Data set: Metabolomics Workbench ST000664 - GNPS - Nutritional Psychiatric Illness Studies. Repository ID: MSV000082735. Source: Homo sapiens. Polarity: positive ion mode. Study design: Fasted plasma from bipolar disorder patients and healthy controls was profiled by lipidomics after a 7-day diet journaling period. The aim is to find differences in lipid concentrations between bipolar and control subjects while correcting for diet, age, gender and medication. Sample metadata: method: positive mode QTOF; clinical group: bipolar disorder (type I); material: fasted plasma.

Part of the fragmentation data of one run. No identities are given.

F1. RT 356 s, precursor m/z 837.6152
strong (>30%): 652.5369
medium (5-30%): 184.0749 651.5276 652.5797 777.4846 779.5375 779.5889 780.5271 780.5654
weak (<5%): 342.3049 806.5875

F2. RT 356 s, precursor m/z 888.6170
strong (>30%): 830.5682
medium (5-30%): 184.0748 628.5350 888.6217
weak (<5%): 627.5319

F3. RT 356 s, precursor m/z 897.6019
strong (>30%): 703.5742
medium (5-30%): 184.0735 897.6021

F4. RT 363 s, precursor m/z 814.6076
strong (>30%): 756.5526
medium (5-30%): 184.0741 814.6052
weak (<5%): 629.5413

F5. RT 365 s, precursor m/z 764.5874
strong (>30%): 706.5392
medium (5-30%): 184.0744 623.5051
weak (<5%): 337.2762

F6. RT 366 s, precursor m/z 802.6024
strong (>30%): 744.5547
medium (5-30%): 184.0741 619.4681 743.4631

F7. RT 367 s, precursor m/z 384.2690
strong (>30%): 311.2953 384.2735
medium (5-30%): 100.1137 118.1247 162.9468 262.2553 375.2672
weak (<5%): 72.0821 81.0725 83.0858 95.0901 118.9202 136.9297 175.1319 180.9568 184.0728 222.0201 240.0302 264.2692 266.1614 367.2705 367.3625

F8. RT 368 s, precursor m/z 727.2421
strong (>30%): 544.5033 668.4958
medium (5-30%): 184.0732 543.4915 667.4927 725.5457
weak (<5%): 146.9821 522.5158 542.4882 586.4896 666.4698 666.4955 669.4999 703.5538 725.5739

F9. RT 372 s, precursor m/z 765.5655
strong (>30%): 765.5604
medium (5-30%): 184.0732 624.5081 707.5419
weak (<5%): 185.0762 580.5380 623.5023 706.5426 707.5963 732.5532

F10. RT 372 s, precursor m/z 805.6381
strong (>30%): 184.0730
medium (5-30%): 621.4771 622.4911 746.4852 782.5678
weak (<5%): 124.9996 645.4702 645.4927 706.5458 745.4728 745.4969 769.4713 783.5620 784.5659 787.6057 803.9616

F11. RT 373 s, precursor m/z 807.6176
strong (>30%): 184.0730 185.0758
medium (5-30%): 125.0002 804.9769
weak (<5%): 86.0980 184.9619 496.3388 497.3416 551.3309 624.5047

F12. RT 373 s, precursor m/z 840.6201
strong (>30%): 782.5680
medium (5-30%): 184.0734 840.6174

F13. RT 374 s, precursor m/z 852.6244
strong (>30%): 794.5660
medium (5-30%): 184.0736 852.6180
weak (<5%): 355.0673 356.0706 357.0658

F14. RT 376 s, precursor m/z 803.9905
strong (>30%): 184.0730 782.5684 783.5707 784.5754
medium (5-30%): 185.0763 621.4857 745.4777
weak (<5%): 124.9989 758.5639

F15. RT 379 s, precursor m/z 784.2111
strong (>30%): 184.0732
medium (5-30%): 185.0762 186.0774
weak (<5%): 86.0974 124.9997 782.0578

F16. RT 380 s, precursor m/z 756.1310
strong (>30%): 184.0722
medium (5-30%): 185.0794

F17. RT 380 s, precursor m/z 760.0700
strong (>30%): 184.0732 185.0761
medium (5-30%): 124.9999 186.0778
weak (<5%): 86.0975 166.0618 497.3430 757.1311 758.1314

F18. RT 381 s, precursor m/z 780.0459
strong (>30%): 184.0735 758.5690 759.5721 760.5754
medium (5-30%): 185.0763 597.4835 721.4775
weak (<5%): 186.0774 575.5013 761.5866

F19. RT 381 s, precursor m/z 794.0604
strong (>30%): 184.0731 782.5684
medium (5-30%): 185.0781 621.4822 622.4885 758.5629 758.5908 759.5792 760.5795 761.5773 780.5690 783.5607 783.5895 784.5825 785.5859
weak (<5%): 186.0772 608.5545 746.4777 780.5299 781.5623 786.5783 794.0630

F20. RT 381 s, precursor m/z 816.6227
strong (>30%): 758.5671
medium (5-30%): 184.0734 816.6206

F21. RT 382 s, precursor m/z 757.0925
strong (>30%): 184.0723
medium (5-30%): 579.5366
weak (<5%): 86.0981 98.9865 125.0029 185.0743 502.3137 696.4643 754.5316

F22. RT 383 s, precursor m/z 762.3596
strong (>30%): 184.0736 185.0768 186.0781
medium (5-30%): 187.0810
weak (<5%): 758.5685 760.1323

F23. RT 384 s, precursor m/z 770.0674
strong (>30%): 580.5382 581.5391 758.5665 759.5699
medium (5-30%): 184.0730 579.5323 597.4846 721.4768 722.4800 752.5516 770.0571
weak (<5%): 146.9812 185.0758 328.2929 502.3322 575.5034 576.5090 598.4900 753.5523 760.5825 761.5818 762.5748

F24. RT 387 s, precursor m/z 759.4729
strong (>30%): 184.0732 185.0759
medium (5-30%): 125.0002 184.9627 757.1348
weak (<5%): 86.0978 166.0629 184.8496 185.8057 186.1160 479.3319 496.3378 497.3430 502.3290 503.3324 576.5052

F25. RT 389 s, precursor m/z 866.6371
strong (>30%): 808.5833
medium (5-30%): 184.0734 866.6367

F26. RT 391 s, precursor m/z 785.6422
strong (>30%): 184.0734 185.0760
medium (5-30%): 125.0002 184.9632 783.0688
weak (<5%): 86.0979 166.0630 496.3388 497.3420 523.3596 602.5233

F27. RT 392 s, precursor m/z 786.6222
strong (>30%): 184.0733 185.0763
medium (5-30%): 125.0000 186.0781 784.0635
weak (<5%): 86.0976

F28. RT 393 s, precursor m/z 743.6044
strong (>30%): 602.5228 743.5965
medium (5-30%): 184.0733 601.5201
weak (<5%): 725.5948

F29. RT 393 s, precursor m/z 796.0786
strong (>30%): 184.0729 784.5848 785.5878
medium (5-30%): 623.4996 624.5048 747.4907 748.4971 796.0710
weak (<5%): 86.0968 124.9999 146.9821 185.0771 579.5369 601.5181 766.5678 782.5765 786.5903 787.5944 788.5938 790.5697 794.0381

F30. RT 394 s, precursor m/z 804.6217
strong (>30%): 184.0732 746.5694 784.5820
medium (5-30%): 605.5479 621.4840 745.4745 782.5721 783.5752 785.5878
weak (<5%): 124.9994 478.3301 504.3457 528.3432 529.3439 662.9283 676.4506 787.6048 801.9713

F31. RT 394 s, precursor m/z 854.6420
strong (>30%): 796.5832
medium (5-30%): 184.0735 854.6329

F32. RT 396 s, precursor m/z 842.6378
strong (>30%): 784.5835
medium (5-30%): 184.0737 842.6372

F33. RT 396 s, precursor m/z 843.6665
strong (>30%): 785.5876
medium (5-30%): 184.0733 784.5851
weak (<5%): 185.0763

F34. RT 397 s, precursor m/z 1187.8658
strong (>30%): 784.5842 785.5872 806.5667
medium (5-30%): 184.0729 758.5651 772.5839 773.5844 782.5726 783.5681 807.5688 808.5837 809.5986 1187.8624
weak (<5%): 747.5001 759.5708 766.5782 773.5558 786.5944 796.5792 809.5715 810.5934 830.5784

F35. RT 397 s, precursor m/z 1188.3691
strong (>30%): 784.5853 808.5775
medium (5-30%): 184.0733 772.5824 773.5859 785.5851 786.5917 806.5679 807.5667 809.5819 1188.3567
weak (<5%): 758.5698 759.5823 766.5633 766.5865 767.5820 774.6019 783.5786 792.6038 796.5844 809.6132 810.5851

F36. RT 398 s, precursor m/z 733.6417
strong (>30%): 184.0737 185.0770
medium (5-30%): 186.0780 715.6045
weak (<5%): 86.0981 125.0000 731.2537

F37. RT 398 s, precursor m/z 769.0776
strong (>30%): 184.0739 753.5883
medium (5-30%): 185.0768 186.0782 579.5344 580.5363 627.5249 694.5165 731.6037 734.5719 735.5746 736.5773 769.0801
weak (<5%): 86.0974 124.9993 570.5178 623.5005 626.5150 628.5378 732.6075 747.4865 766.1158

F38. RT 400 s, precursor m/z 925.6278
strong (>30%): 731.6067
medium (5-30%): 184.0739 925.6370

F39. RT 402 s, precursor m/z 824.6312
strong (>30%): 766.5721
medium (5-30%): 184.0726
weak (<5%): 185.0765

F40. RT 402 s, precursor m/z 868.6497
strong (>30%): 810.5989
medium (5-30%): 184.0735 868.6523
weak (<5%): 809.5861

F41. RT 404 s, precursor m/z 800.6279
strong (>30%): 742.5728
medium (5-30%): 184.0731
weak (<5%): 185.0753 186.0765 760.5755 768.5856 772.5837 773.5851

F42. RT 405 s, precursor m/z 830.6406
strong (>30%): 772.5837
medium (5-30%): 184.0728 830.6402
weak (<5%): 647.5013 771.4880

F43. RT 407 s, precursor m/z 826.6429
strong (>30%): 768.5894
medium (5-30%): 184.0745 826.6427

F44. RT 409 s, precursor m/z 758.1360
strong (>30%): 184.0737
weak (<5%): 124.9997 185.0766 756.1420

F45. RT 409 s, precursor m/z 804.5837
strong (>30%): 804.5843
medium (5-30%): 184.0733 746.5828
weak (<5%): 478.3360 504.3431 605.5449 619.5666 621.4761 621.4937 663.5225 757.6092 758.5701 760.5846 794.6133 802.0016

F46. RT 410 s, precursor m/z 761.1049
strong (>30%): 184.0731
medium (5-30%): 125.0003 185.0760
weak (<5%): 86.0978 166.0630 496.3395 758.1472 759.1422

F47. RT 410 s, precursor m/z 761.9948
strong (>30%): 184.0731 185.0762
medium (5-30%): 125.0003 759.1459
weak (<5%): 86.0977 186.0771 496.3414 497.3421

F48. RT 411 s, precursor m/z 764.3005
strong (>30%): 184.0732 185.0764 186.0787 579.5369
medium (5-30%): 187.0800 750.5709 760.5797 761.5881
weak (<5%): 124.9988 623.4989 705.4966 744.5960 749.5662 750.5273

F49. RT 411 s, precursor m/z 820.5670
strong (>30%): 184.0733 762.5901
medium (5-30%): 761.5892
weak (<5%): 185.0758 186.0788

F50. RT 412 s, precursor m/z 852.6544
strong (>30%): 794.6033
medium (5-30%): 184.0733 852.6566

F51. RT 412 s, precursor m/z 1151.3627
strong (>30%): 760.5848 782.5609
medium (5-30%): 184.0724 723.4904 748.5798 761.5877 781.5870 783.5637 1151.3661
weak (<5%): 599.4871 744.6097 747.5737 761.5627 774.5931 784.5606 808.5568 811.5931

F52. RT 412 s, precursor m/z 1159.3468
strong (>30%): 760.5837 761.5826 762.5884 1159.3508
medium (5-30%): 184.0741 763.5958 782.5694 798.5925
weak (<5%): 478.3308 504.3444 723.5097 764.5750 772.5817 774.5941 779.5473 783.5696 798.5355 808.5766 811.6014 834.6223 1080.7769 1150.8689

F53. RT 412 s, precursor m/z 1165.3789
strong (>30%): 760.5815 810.5997
medium (5-30%): 184.0731 761.5849 782.5699
weak (<5%): 734.5651 735.5535 758.5499 759.5581 759.5807 762.5831 782.5941 783.5678 783.6006 784.5745 786.5997 786.6373 787.6042 808.5831 809.5959 811.6077 834.6243

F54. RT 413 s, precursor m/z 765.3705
strong (>30%): 184.0729 580.5372
medium (5-30%): 185.0774 186.0779 187.0771 579.5392 582.4881 624.5037 624.5397 751.5963 752.5445 760.6050 761.5604 762.5793
weak (<5%): 188.0792 386.2870 624.5506 624.5659 707.5539 748.5862 760.5601 761.5945

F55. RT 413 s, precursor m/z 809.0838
strong (>30%): 184.0730
medium (5-30%): 625.5174 749.5053 760.5853 761.5923 782.5626 783.5756 787.6061 788.6058 789.6105
weak (<5%): 125.0010 185.0730 626.5078 649.5324 750.5098 750.5469 784.5841 786.5880 786.6128 791.6519 806.5603 809.0726

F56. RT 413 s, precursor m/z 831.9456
strong (>30%): 184.0733 810.5998 811.6036
medium (5-30%): 185.0765 649.5165 773.5065 812.6105
weak (<5%): 124.9997 506.3738 627.5391 648.5612 772.5533 773.5682 773.6008

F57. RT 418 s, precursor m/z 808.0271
strong (>30%): 184.0733 786.5989 787.6013 788.6017
medium (5-30%): 185.0761 625.5162 749.5078
weak (<5%): 603.5396

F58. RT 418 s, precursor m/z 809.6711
strong (>30%): 184.0734
medium (5-30%): 626.5169 750.5096 786.5989
weak (<5%): 124.9997 146.9814 185.0769 604.5336 625.5171 649.5109 749.5049 773.5081 787.6065 788.6086 789.6064 791.6395

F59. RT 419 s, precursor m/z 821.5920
strong (>30%): 184.0728 810.5987
medium (5-30%): 185.0767 649.5132 763.6071 773.5125 786.5971 787.6011 788.6073 789.6070 811.6094 812.5987 813.6191
weak (<5%): 808.5739 808.5898 814.6080

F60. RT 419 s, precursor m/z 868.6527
strong (>30%): 810.5987
medium (5-30%): 184.0727 868.6518

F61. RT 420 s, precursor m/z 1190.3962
strong (>30%): 786.5981 808.5807 1190.3823
medium (5-30%): 184.0725 749.5081 787.6058 809.5835 810.5999
weak (<5%): 625.5124 760.5778 772.5972 774.5956 783.5764 788.5993 811.5881 811.6232 812.5855 833.5777

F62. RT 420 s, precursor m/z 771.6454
strong (>30%): 184.0739 630.5450
medium (5-30%): 185.0768 628.5385 629.5417
weak (<5%): 341.3084 342.3065 343.3116 753.6222

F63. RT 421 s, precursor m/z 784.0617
strong (>30%): 184.0737
weak (<5%): 86.0969 125.0006 185.0770 599.5117 724.5398 760.5937 761.5915 762.6016 763.5793 780.5440 781.5835 782.0551 782.5610 784.0589
